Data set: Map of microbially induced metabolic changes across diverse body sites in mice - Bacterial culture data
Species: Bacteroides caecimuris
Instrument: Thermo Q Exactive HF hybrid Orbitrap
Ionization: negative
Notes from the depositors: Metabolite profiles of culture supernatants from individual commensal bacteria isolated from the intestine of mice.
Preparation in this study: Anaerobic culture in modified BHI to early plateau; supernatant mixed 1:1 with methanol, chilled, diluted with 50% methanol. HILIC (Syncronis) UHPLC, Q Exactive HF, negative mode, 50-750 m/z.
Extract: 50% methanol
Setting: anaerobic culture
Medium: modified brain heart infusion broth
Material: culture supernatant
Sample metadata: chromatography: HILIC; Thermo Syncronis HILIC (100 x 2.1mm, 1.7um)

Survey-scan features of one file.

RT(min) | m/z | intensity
6.94 | 444.889 | 3.1e4
6.94 | 594.840 | 2.3e4
6.94 | 112.975 | 2.3e4
6.94 | 512.876 | 2.0e4
6.94 | 350.022 | 1.8e4
6.94 | 254.161 | 1.6e4
6.94 | 392.006 | 1.5e4
6.94 | 368.032 | 1.3e4
6.94 | 646.853 | 1.3e4
6.94 | 287.970 | 1.3e4
6.94 | 528.850 | 1.3e4
6.95 | 295.126 | 1.0e5
6.95 | 334.048 | 1.0e5
6.95 | 402.035 | 7.2e4
6.95 | 130.957 | 5.5e4
6.95 | 216.134 | 4.4e4
6.95 | 470.022 | 4.3e4
6.95 | 411.990 | 3.9e4
6.95 | 416.881 | 3.6e4
6.95 | 479.977 | 3.0e4
6.95 | 538.009 | 2.4e4
6.95 | 485.996 | 2.2e4
6.95 | 605.997 | 2.2e4
6.95 | 418.009 | 2.0e4
6.95 | 214.048 | 1.8e4
6.95 | 429.092 | 1.8e4
6.95 | 547.965 | 1.7e4
6.95 | 553.983 | 1.6e4
6.95 | 664.255 | 1.6e4
6.95 | 262.139 | 1.6e4
6.95 | 350.095 | 1.5e4
6.95 | 151.996 | 1.4e4
6.95 | 419.137 | 1.4e4
6.95 | 360.972 | 1.4e4
6.95 | 351.149 | 1.3e4
6.96 | 348.894 | 4.5e4
6.96 | 363.113 | 3.6e4
6.96 | 269.110 | 3.2e4
6.96 | 488.059 | 2.4e4
6.96 | 534.064 | 2.3e4
6.96 | 344.217 | 2.2e4
6.96 | 292.985 | 2.1e4
6.96 | 672.856 | 1.9e4
6.96 | 431.100 | 1.8e4
6.96 | 620.842 | 1.5e4
6.97 | 536.881 | 8.4e4
6.97 | 588.895 | 5.6e4
6.97 | 604.869 | 4.1e4
6.97 | 484.868 | 3.8e4
6.97 | 552.855 | 2.7e4
6.97 | 182.976 | 1.8e4
6.98 | 327.968 | 3.1e4
6.98 | 159.868 | 3.0e4
6.98 | 656.882 | 1.8e4
6.98 | 181.965 | 1.5e4
7.00 | 394.889 | 1.0e5
7.00 | 181.975 | 5.1e4
7.00 | 462.876 | 3.3e4
7.00 | 259.981 | 3.3e4
7.00 | 280.907 | 2.9e4
7.00 | 530.863 | 1.7e4
7.00 | 129.975 | 1.7e4
7.00 | 395.955 | 1.4e4
7.01 | 112.962 | 9.8e4
7.01 | 84.990 | 9.0e4
7.01 | 112.978 | 2.3e4
7.01 | 112.995 | 2.1e4
7.01 | 112.993 | 1.8e4
7.01 | 434.100 | 1.4e4
7.02 | 261.040 | 4.8e4
7.02 | 113.008 | 3.7e4
7.02 | 397.014 | 2.5e4
7.02 | 678.991 | 1.7e4
7.02 | 465.001 | 1.6e4
7.03 | 423.017 | 8.9e4
7.03 | 278.074 | 7.7e4
7.03 | 329.027 | 6.2e4
7.03 | 491.004 | 6.1e4
7.03 | 543.017 | 6.1e4
7.03 | 429.152 | 5.2e4
7.03 | 293.050 | 4.5e4
7.03 | 349.011 | 4.4e4
7.03 | 497.139 | 3.6e4
7.03 | 558.991 | 3.2e4
7.03 | 611.004 | 2.9e4
7.03 | 225.063 | 2.4e4
7.03 | 416.998 | 2.2e4
7.03 | 565.127 | 2.2e4
7.03 | 488.187 | 2.1e4
7.03 | 346.061 | 1.9e4
7.03 | 626.978 | 1.9e4
7.03 | 150.055 | 1.7e4
7.03 | 633.114 | 1.7e4
7.03 | 309.024 | 1.6e4
7.03 | 556.174 | 1.3e4
7.04 | 116.050 | 1.5e4
7.05 | 112.995 | 1.7e4
7.05 | 484.985 | 1.5e4
7.05 | 256.919 | 1.3e4
7.06 | 376.186 | 4.9e4
7.06 | 249.807 | 2.6e4
7.06 | 342.875 | 2.3e4
7.07 | 410.863 | 2.3e4
7.08 | 331.105 | 1.0e5
7.08 | 112.977 | 1.6e4
7.08 | 444.173 | 1.4e4
7.10 | 260.915 | 1.7e4
7.10 | 301.119 | 1.7e4
7.10 | 113.989 | 1.6e4
7.10 | 569.255 | 1.5e4
7.10 | 354.129 | 1.4e4
7.10 | 623.953 | 1.3e4
7.11 | 419.991 | 1.2e5
7.11 | 293.973 | 9.7e4
7.11 | 487.979 | 6.3e4
7.11 | 435.965 | 4.1e4
7.11 | 206.001 | 4.0e4
7.11 | 503.952 | 2.8e4
7.11 | 356.138 | 2.7e4
7.11 | 555.966 | 2.7e4
7.11 | 357.213 | 2.5e4
7.11 | 341.975 | 2.0e4
7.11 | 497.934 | 1.9e4
7.11 | 100.040 | 1.8e4
7.11 | 273.988 | 1.6e4
7.11 | 188.035 | 1.6e4
7.11 | 372.212 | 1.6e4
7.11 | 523.036 | 1.5e4
7.11 | 288.122 | 1.4e4
7.12 | 232.004 | 1.1e5
7.12 | 401.196 | 7.9e4
7.12 | 367.978 | 5.9e4
7.12 | 299.991 | 4.3e4
7.12 | 361.960 | 3.6e4
7.12 | 387.062 | 3.5e4
7.12 | 429.947 | 2.7e4
7.12 | 455.049 | 1.9e4
7.12 | 345.119 | 1.9e4
7.12 | 149.042 | 1.6e4
7.12 | 571.940 | 1.4e4
7.13 | 299.113 | 6.1e4
7.13 | 217.029 | 1.4e4
7.13 | 129.962 | 1.4e4
7.14 | 113.008 | 8.3e4
7.14 | 397.018 | 2.6e4
7.14 | 260.056 | 2.1e4
7.14 | 112.976 | 1.3e4
7.14 | 354.000 | 1.3e4
7.16 | 112.963 | 8.9e4
7.16 | 331.103 | 4.8e4
7.17 | 420.072 | 3.4e4
7.17 | 113.007 | 3.1e4
7.17 | 239.102 | 2.9e4
7.17 | 112.993 | 1.9e4
7.17 | 112.975 | 1.5e4
7.17 | 328.902 | 1.4e4
7.17 | 318.148 | 1.3e4
7.19 | 113.007 | 9.4e4
7.19 | 466.077 | 7.0e4
7.19 | 188.932 | 5.6e4
7.19 | 352.085 | 3.4e4
7.19 | 414.064 | 3.0e4
7.19 | 364.186 | 1.6e4
7.20 | 112.963 | 5.1e4
7.21 | 159.869 | 8.0e4
7.21 | 226.801 | 3.6e4
7.22 | 249.807 | 5.4e4
7.22 | 316.737 | 5.0e4
7.22 | 318.736 | 2.6e4
7.22 | 299.917 | 1.9e4
7.22 | 112.995 | 1.4e4
7.23 | 112.963 | 7.6e4
7.23 | 351.040 | 5.2e4
7.23 | 113.008 | 2.8e4
7.23 | 419.028 | 2.5e4
7.23 | 482.051 | 2.1e4
7.23 | 400.086 | 1.7e4
7.25 | 224.802 | 1.1e5
7.25 | 185.056 | 2.2e4
7.25 | 191.928 | 1.8e4
7.25 | 305.035 | 1.8e4
7.25 | 299.027 | 1.7e4
7.25 | 228.797 | 1.4e4
7.26 | 112.963 | 6.3e4
7.26 | 402.116 | 3.6e4
7.26 | 180.875 | 1.6e4
7.27 | 413.092 | 2.8e4
7.27 | 316.186 | 2.7e4
7.27 | 323.123 | 1.6e4
7.28 | 345.105 | 9.4e4
7.28 | 521.184 | 4.0e4
7.28 | 551.317 | 1.3e4
7.29 | 192.928 | 4.1e4
7.31 | 311.048 | 4.9e4
7.31 | 136.862 | 3.3e4
7.31 | 333.030 | 2.4e4
7.31 | 226.799 | 2.3e4
7.31 | 265.043 | 1.4e4
7.32 | 331.106 | 1.2e5
7.32 | 102.948 | 1.0e5
